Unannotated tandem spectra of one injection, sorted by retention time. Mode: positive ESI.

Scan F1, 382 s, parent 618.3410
Main peaks (> 10 %): 159.1171 172.0040 173.0195 175.1487 184.0733 273.0225 283.0247 294.1380 300.2731 317.2507 318.1984 331.2984 343.0276 359.2914 360.2997 373.3031 402.3374 416.3268 433.3311 434.3356 446.3243 513.2971 514.3036 531.3040 532.3248 579.2807 600.3383 618.3389

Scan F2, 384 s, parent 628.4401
Main peaks (> 10 %): 104.1078 226.1831 229.2195 384.1820 484.2068 543.2340 610.4307 611.4367 612.4333 613.3746 613.4356 625.3932 626.4005
Other peaks (≤ 10 %): 105.1104 116.0597 119.0854 147.1105 149.0092 175.1189 184.0913 294.1514 343.0314 359.2917 373.1210 373.2017 436.6710 458.7365 495.7186

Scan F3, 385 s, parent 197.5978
Main peaks (> 10 %): 106.9920 116.9744 119.0811 120.9388 121.0461 129.0644 138.0697 138.9602 140.9531 147.0769 156.0757 156.9633 158.0043 158.9640 159.0744 160.0600 163.0858 165.0858 168.0798 171.0343 174.9703 174.9989 176.9756 177.0895 186.0919 192.9948

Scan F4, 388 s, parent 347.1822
Main peaks (> 10 %): 95.0873 104.1412 105.0736 112.9904 123.0777 125.0574 131.0844 132.1028 133.0951 136.9265 149.1355 152.1205 162.1337 162.9483 179.1452 181.1032 188.1151 192.9488 197.0470 241.0016 244.9573 253.1141 257.1898 258.0972 281.9137 289.1106 314.1528 327.3627

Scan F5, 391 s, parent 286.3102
Main peaks (> 10 %): 104.1069 112.9913 118.9200 121.0171 124.9977 130.9998 133.0857 136.9324 146.1220 150.9599 162.9459 166.9612 173.0098 176.9776 183.0580 184.0741 185.1247 202.9944 209.0046 210.9676 223.9103 240.0243 240.9517 241.1093 242.0683 247.0734 263.0573 284.3311

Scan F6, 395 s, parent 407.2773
Main peaks (> 10 %): 103.0553 123.0864 145.9971 155.0036 176.0998 205.0699 226.1438 227.0576 233.1502 242.2856 247.0267 249.1114 254.0424 267.9839 277.1846 281.0685 293.1754 294.0382 310.8275 318.1727 321.1976 323.1840 332.2310 349.0878 389.2640 390.2728 405.1798 405.2538

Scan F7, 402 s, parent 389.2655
Main peaks (> 10 %): 91.0134 98.9847 130.9978 137.0947 143.0803 145.0967 150.0263 184.0560 196.0897 199.0271 199.0496 210.9748 213.0672 218.0025 233.0865 240.1371 242.0872 263.0512 277.0092 279.1732 285.0771 294.9196 295.1965 297.9317 319.1891 329.1763 350.9386 387.2228

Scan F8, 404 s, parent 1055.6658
Main peaks (> 10 %): 104.1061 482.3584 483.3647 484.3888 504.3435
Other peaks (≤ 10 %): 185.0674 235.1331 337.1836 388.2703 407.1940 407.2864 480.3373 482.1240 482.4500 488.3525 505.3404 547.2491 573.3287 580.3269 618.2823 618.3383 619.2911 986.7018

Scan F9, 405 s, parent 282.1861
Main peaks (> 10 %): 102.0940 104.1076 105.0696 111.0463 131.0044 131.0459 136.9296 149.0361 154.0563 156.0613 162.0934 180.9569 182.0394 183.9915 184.0723 192.9614 198.9688 208.0009 210.9659 221.0037 225.1306 228.9757 240.0283 242.2457 258.0393 261.1501 261.1686 280.0091

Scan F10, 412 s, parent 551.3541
Main peaks (> 10 %): 104.1097 184.0714 207.9958 341.3080 551.3550
Other peaks (≤ 10 %): 127.0326 129.0505 155.0160 165.0509 175.1529 204.1134 219.2031 261.1018 261.7486 278.1731 279.1189 325.1766 361.9332 362.2324 365.1247 365.3424 445.2448 445.7592 473.2369 507.2125 527.1547 531.2864 548.8842

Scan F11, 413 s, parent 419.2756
Main peaks (> 10 %): 293.1370 321.1512 419.2774
Other peaks (≤ 10 %): 95.0872 113.0940 129.0595 139.1602 147.1175 152.1056 154.9491 157.0621 171.0573 177.0979 184.0748 194.0992 207.9588 213.9833 221.0576 228.9751 232.0878 235.0993 281.1153 309.1630 309.2085 330.2062 393.2065 401.6540 402.1288

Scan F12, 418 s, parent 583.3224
Main peaks (> 10 %): 68.9883 91.1010 104.1069 121.0986 149.0896 155.0098 165.0897 186.1930 231.1069 269.0446 287.9649 291.2339 293.1734 341.3048 342.3089 352.3277 355.1390 364.2398 419.2023 430.2990 463.0872 465.2399 469.1289 489.2217 515.3241 516.3229 580.3373 581.3669

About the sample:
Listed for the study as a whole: Acropora, Porites
Mass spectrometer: maXis
Study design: Coral holobionts on remote reef islands were sampled along transects across the interface with competing algae or other corals. Samples A to E run from coral, through the interaction zone, into the competitor. The study tests how self versus non-self interactions change the coral metabolome.
Extract: 70% methanol
Method: maXis qTOF positive mode
Setting: Millennium island
Material: coral or algae tissue disc
Transect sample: B
Project: Southern Line Islands Coral Interactions metabolome
Repository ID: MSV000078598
